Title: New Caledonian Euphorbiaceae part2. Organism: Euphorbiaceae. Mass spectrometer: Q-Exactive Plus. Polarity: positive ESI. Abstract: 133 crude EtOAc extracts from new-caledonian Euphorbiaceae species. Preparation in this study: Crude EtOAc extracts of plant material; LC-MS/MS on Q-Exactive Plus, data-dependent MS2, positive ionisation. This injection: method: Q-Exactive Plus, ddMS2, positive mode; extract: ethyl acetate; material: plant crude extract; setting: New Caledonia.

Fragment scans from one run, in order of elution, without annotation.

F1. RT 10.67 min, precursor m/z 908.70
mz  norm. int. %
627.4588  100
628.4623  59
629.4681  8
908.7037  23

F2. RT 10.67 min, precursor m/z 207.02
mz  norm. int. %
95.0609  4
115.9643  100
116.9720  3
133.9747  19
137.0821  15
148.0871  3

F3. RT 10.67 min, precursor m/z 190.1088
mz  norm. int. %
67.0297  24
80.0499  30
107.0607  52
122.0713  20
148.0867  90
149.0819  100
150.0900  38
163.0973  24
173.0818  19
190.1077  77

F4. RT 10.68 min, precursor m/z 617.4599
mz  norm. int. %
66.0982  1
81.0703  1
95.0861  1
107.0855  1
119.0855  1
121.1013  1
186.2024  1
281.1544  1
617.4584  100

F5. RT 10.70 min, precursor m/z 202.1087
mz  norm. int. %
79.0296  5
93.0452  6
120.0559  19
121.0638  5
134.0714  4
161.0822  100
162.0884  5
175.0973  3
179.0929  6
202.1088  15

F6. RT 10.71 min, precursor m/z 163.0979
mz  norm. int. %
54.0345  92
81.0452  64
95.0607  12
113.9638  20
121.0640  7
121.0762  6
122.0714  97
123.0798  7
136.0868  51
163.0976  100

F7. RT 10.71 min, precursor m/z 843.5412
mz  norm. int. %
477.2636  5
491.2056  10
492.2128  6
503.2435  100
504.2466  17
521.2540  30
522.2591  5
537.2468  5
565.2441  35
566.2476  6

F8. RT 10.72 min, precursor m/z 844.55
mz  norm. int. %
477.2662  6
491.2045  6
492.2114  7
503.2440  100
504.2471  56
521.2547  30
522.2573  15
537.2502  5
565.2441  32
566.2475  19

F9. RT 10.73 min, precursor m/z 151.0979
mz  norm. int. %
67.0297  8
68.0501  9
69.0453  9
83.0609  9
109.0765  13
110.0716  44
111.0794  89
124.0870  15
134.0713  10
151.0977  100

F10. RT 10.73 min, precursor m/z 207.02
mz  norm. int. %
95.0607  3
115.9643  100
116.9729  4
133.9747  21
137.0823  15
179.0928  4
184.0019  3
189.1136  3

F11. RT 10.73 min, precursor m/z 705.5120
mz  norm. int. %
57.0707  1
63.9209  11
133.0866  1
177.1733  1
202.1801  1
337.1682  1
351.9668  1
499.5559  1
705.5091  100

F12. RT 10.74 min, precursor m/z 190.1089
mz  norm. int. %
67.0297  24
80.0500  46
107.0607  69
108.0562  27
122.0714  27
148.0867  88
149.0820  100
150.0901  42
163.0977  22
190.1076  69

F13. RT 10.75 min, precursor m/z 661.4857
mz  norm. int. %
55.0749  1
57.0706  1
67.0550  1
95.0856  1
138.8967  1
403.6740  1
661.4849  100

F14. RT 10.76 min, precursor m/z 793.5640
mz  norm. int. %
81.0704  84
85.0765  100
95.0857  66
112.0875  39
275.1361  45

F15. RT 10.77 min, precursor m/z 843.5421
mz  norm. int. %
477.2651  5
491.2061  9
492.2119  5
503.2439  100
504.2471  18
521.2544  30
522.2562  5
537.2503  6
565.2442  31
566.2471  6

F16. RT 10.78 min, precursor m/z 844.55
mz  norm. int. %
477.2668  5
491.2064  8
492.2122  8
503.2440  100
504.2474  55
521.2547  27
522.2576  18
537.2520  6
565.2446  31
566.2478  19

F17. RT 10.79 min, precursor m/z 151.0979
mz  norm. int. %
67.0298  11
68.0502  9
69.0454  9
83.0610  9
109.0765  15
110.0717  48
111.0795  86
124.0871  16
134.0714  11
151.0978  100

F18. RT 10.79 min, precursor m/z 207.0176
mz  norm. int. %
95.0609  4
115.9644  100
116.9720  3
133.9748  21
137.0824  14
156.9910  3

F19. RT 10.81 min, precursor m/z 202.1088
mz  norm. int. %
79.0296  5
93.0450  6
120.0558  19
121.0640  5
134.0713  5
161.0821  100
162.0883  5
175.0980  4
179.0929  6
202.1084  17

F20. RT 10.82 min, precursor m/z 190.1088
mz  norm. int. %
67.0296  32
80.0500  38
107.0607  68
108.0557  25
148.0868  85
149.0820  100
150.0899  42
163.0974  23
173.0819  24
190.1077  71

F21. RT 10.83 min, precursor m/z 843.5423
mz  norm. int. %
477.2650  5
491.2052  8
492.2120  6
501.2274  5
503.2438  100
504.2470  16
521.2545  29
537.2495  6
565.2441  31
566.2465  6

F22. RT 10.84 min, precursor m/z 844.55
mz  norm. int. %
63.9096  5
491.2065  6
492.2104  8
503.2442  100
504.2475  57
521.2551  28
522.2581  16
537.2504  7
565.2446  29
566.2471  18

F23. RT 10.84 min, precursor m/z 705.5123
mz  norm. int. %
69.0704  1
81.0704  1
95.0857  1
102.0089  1
109.1010  1
227.2010  1
283.2621  1
515.1624  1
665.5364  1
705.5092  100

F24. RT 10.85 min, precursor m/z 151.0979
mz  norm. int. %
67.0297  12
68.0501  10
69.0453  11
83.0609  9
109.0765  13
110.0716  43
111.0794  82
124.0870  17
134.0714  11
151.0977  100

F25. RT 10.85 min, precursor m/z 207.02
mz  norm. int. %
95.0607  4
115.9643  100
133.9748  20
137.0820  15
165.1138  3
184.0014  4

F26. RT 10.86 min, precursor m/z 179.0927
mz  norm. int. %
56.0138  60
95.0607  27
97.0400  34
97.0763  8
110.0716  12
136.0868  21
137.0821  100
138.1023  12
162.1024  8
179.0927  22

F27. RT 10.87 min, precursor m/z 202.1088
mz  norm. int. %
79.0296  5
93.0451  7
102.0915  3
120.0558  18
121.0640  4
134.0713  5
161.0821  100
162.0872  5
179.0928  5
202.1088  15

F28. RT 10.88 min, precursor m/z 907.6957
mz  norm. int. %
81.0704  5
93.0705  3
95.0862  3
515.4081  6
627.4593  100
628.4628  21
907.6998  70

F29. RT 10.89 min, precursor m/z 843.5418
mz  norm. int. %
477.2650  5
491.2068  8
492.2113  5
503.2445  100
504.2475  17
521.2548  29
522.2555  5
537.2444  4
565.2444  35
566.2489  5

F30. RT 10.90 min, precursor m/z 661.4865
mz  norm. int. %
109.1013  1
140.0915  1
183.2316  1
411.7079  1
483.5503  1
500.4536  1
527.5837  1
661.4850  100

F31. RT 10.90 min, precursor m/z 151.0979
mz  norm. int. %
67.0297  11
68.0501  10
69.0454  10
83.0609  8
109.0766  15
110.0716  47
111.0794  90
124.0871  16
134.0714  11
151.0977  100

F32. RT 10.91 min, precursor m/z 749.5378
mz  norm. int. %
81.0704  2
93.0705  2
95.0858  2
107.0856  1
109.1012  1
121.1011  2
161.1319  2
173.1345  1
745.4550  1
749.5316  100

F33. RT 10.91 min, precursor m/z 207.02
mz  norm. int. %
95.0607  4
115.9644  100
133.9747  21
137.0823  14
165.1138  4

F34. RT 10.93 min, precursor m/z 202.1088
mz  norm. int. %
79.0297  5
93.0451  6
120.0558  16
121.0639  4
134.0712  6
161.0821  100
162.0888  5
175.0972  3
179.0926  5
202.1086  15

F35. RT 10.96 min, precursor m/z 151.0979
mz  norm. int. %
67.0297  11
68.0501  9
69.0453  9
84.0562  7
109.0766  13
110.0716  47
111.0794  85
124.0871  16
134.0713  12
151.0977  100

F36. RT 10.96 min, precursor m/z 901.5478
mz  norm. int. %
499.2132  25
517.2235  28
529.2228  24
535.2365  6
545.2184  100
546.2220  19
555.2018  7
561.2108  6
573.2141  28
605.2361  10

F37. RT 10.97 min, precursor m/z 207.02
mz  norm. int. %
95.0608  4
115.9642  100
133.9747  21
137.0821  14
184.0012  3

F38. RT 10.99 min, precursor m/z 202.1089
mz  norm. int. %
79.0297  4
93.0451  5
120.0558  16
121.0640  4
134.0714  5
161.0822  100
162.0888  5
175.0975  4
179.0927  5
202.1088  16

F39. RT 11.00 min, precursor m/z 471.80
mz  norm. int. %
53.0758  84
73.0919  87
75.9617  91
95.0857  100

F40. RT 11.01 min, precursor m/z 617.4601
mz  norm. int. %
60.9749  1
107.0859  1
121.1016  1
133.1020  1
267.1796  1
524.6658  1
562.4244  1
617.4595  100
